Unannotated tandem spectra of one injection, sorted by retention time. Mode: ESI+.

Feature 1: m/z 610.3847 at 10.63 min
[164.9201, 20];[197.1409, 15];[563.4511, 25];[607.4196, 15];[608.5290, 20];[610.3844, 999]

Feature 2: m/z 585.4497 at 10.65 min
[133.0981, 36];[144.9374, 26];[161.1340, 45];[275.1631, 31];[311.2575, 29];[313.2754, 35]
[358.2571, 125];[392.2429, 124];[510.3661, 26];[511.3740, 143];[512.3800, 66];[515.3499, 180]
[516.3560, 41];[529.3875, 47];[530.3869, 31];[546.3918, 676];[547.3942, 209];[547.4905, 43]
[548.4088, 41];[567.4286, 39];[583.4407, 30];[585.4493, 999]

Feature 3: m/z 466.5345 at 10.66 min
[466.5349, 999]

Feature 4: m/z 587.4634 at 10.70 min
[176.1526, 31];[185.1316, 28];[259.2040, 26];[333.1751, 25];[335.1859, 27];[358.2547, 27]
[392.2386, 47];[394.2503, 22];[445.3270, 27];[446.3258, 22];[511.3737, 121];[512.3719, 31]
[515.3518, 39];[516.3483, 46];[517.3477, 41];[529.3931, 34];[546.3914, 342];[547.3912, 45]
[548.3903, 29];[567.4434, 26];[585.4496, 631];[587.4654, 999]

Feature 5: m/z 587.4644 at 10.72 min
[215.1751, 40];[313.2697, 24];[333.2426, 35];[335.1830, 43];[337.2671, 26];[358.2565, 54]
[392.2477, 24];[510.3693, 24];[511.3752, 65];[515.3523, 63];[516.3565, 41];[529.3897, 44]
[546.3904, 233];[547.3961, 86];[548.3813, 41];[552.3900, 38];[568.4420, 32];[570.4175, 36]
[585.3626, 50];[585.4478, 764];[585.5197, 42];[587.4650, 999]

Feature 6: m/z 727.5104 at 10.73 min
[115.0761, 55];[173.1217, 37];[175.1301, 67];[179.1125, 44];[181.7929, 36];[231.1568, 40]
[266.1766, 38];[275.8346, 38];[288.1921, 39];[291.2227, 42];[299.2533, 52];[505.3382, 53]
[535.3442, 43];[569.3821, 42];[607.3992, 65];[622.4386, 36];[651.4212, 83];[655.9271, 38]
[665.4368, 42];[685.4266, 70];[725.4910, 43];[727.5117, 999]

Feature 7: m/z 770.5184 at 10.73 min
[103.0743, 425];[161.1152, 439];[175.1358, 443];[179.1191, 421];[219.1616, 485];[285.2379, 482]
[389.2498, 999];[431.2759, 538];[433.2773, 599];[467.3138, 492];[491.3197, 528];[492.3206, 588]
[511.8328, 460];[593.3981, 552];[607.3986, 570];[651.4310, 453];[679.4607, 471];[723.4989, 510]
[767.5172, 546];[768.5308, 485];[768.8829, 524];[770.5213, 974]

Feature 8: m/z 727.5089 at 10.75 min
[161.1153, 90];[173.1167, 69];[175.1300, 166];[219.1565, 75];[244.1659, 72];[275.1875, 81]
[301.8688, 76];[343.2007, 64];[345.2315, 98];[389.2449, 99];[433.2761, 150];[455.3212, 73]
[494.5599, 125];[505.3293, 75];[563.3693, 76];[593.3839, 84];[677.4434, 80];[685.4366, 87]
[710.6218, 64];[723.4805, 73];[725.4849, 82];[727.5115, 999]

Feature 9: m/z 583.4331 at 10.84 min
[142.9373, 56];[161.0938, 41];[187.0724, 64];[209.1176, 42];[237.1119, 21];[293.1741, 28]
[296.2643, 32];[483.3423, 131];[484.3517, 57];[498.3694, 28];[500.3754, 22];[511.3737, 34]
[512.3879, 22];[518.4634, 19];[535.4577, 20];[546.3931, 23];[555.4379, 36];[563.4626, 26]
[565.4716, 20];[567.4419, 23];[581.4634, 19];[583.4332, 999]

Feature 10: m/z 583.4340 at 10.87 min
[142.9374, 20];[187.0740, 50];[188.0794, 12];[209.1152, 20];[237.1123, 17];[294.1775, 9]
[296.2594, 9];[326.3015, 9];[483.3431, 58];[484.3494, 32];[498.3708, 20];[511.3756, 19]
[529.3902, 17];[530.4016, 11];[535.4713, 13];[539.3170, 10];[540.3165, 10];[555.4381, 18]
[556.4398, 14];[563.4593, 12];[565.4839, 10];[583.4343, 999]

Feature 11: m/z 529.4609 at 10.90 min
[149.0608, 193];[161.0950, 136];[163.1142, 88];[165.0556, 77];[167.0687, 70];[179.1023, 62]
[219.1742, 345];[220.1779, 58];[233.1876, 56];[234.1881, 64];[235.1675, 410];[236.1748, 100]
[237.1786, 66];[251.2649, 54];[263.1611, 143];[281.1702, 51];[417.3327, 59];[487.4503, 86]
[488.4446, 62];[509.4815, 82];[526.4704, 82];[529.4611, 999]

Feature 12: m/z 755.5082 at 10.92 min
[115.0757, 151];[117.0934, 157];[145.1213, 100];[147.1013, 100];[157.1025, 113];[175.1310, 160]
[208.1363, 104];[233.1758, 113];[389.2510, 139];[415.2709, 100];[447.2941, 117];[491.3178, 104]
[497.3120, 160];[549.3509, 130];[563.3747, 129];[584.3849, 101];[593.3871, 152];[607.4025, 136]
[621.4178, 142];[665.4418, 146];[679.4529, 154];[753.5494, 999]

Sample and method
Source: Cyanobacteria
Mass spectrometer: maXis
Study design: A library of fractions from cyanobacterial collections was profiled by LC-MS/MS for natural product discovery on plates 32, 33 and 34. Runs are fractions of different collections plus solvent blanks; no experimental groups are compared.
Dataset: Cyanobacteria Plate 32 33 34
Accession: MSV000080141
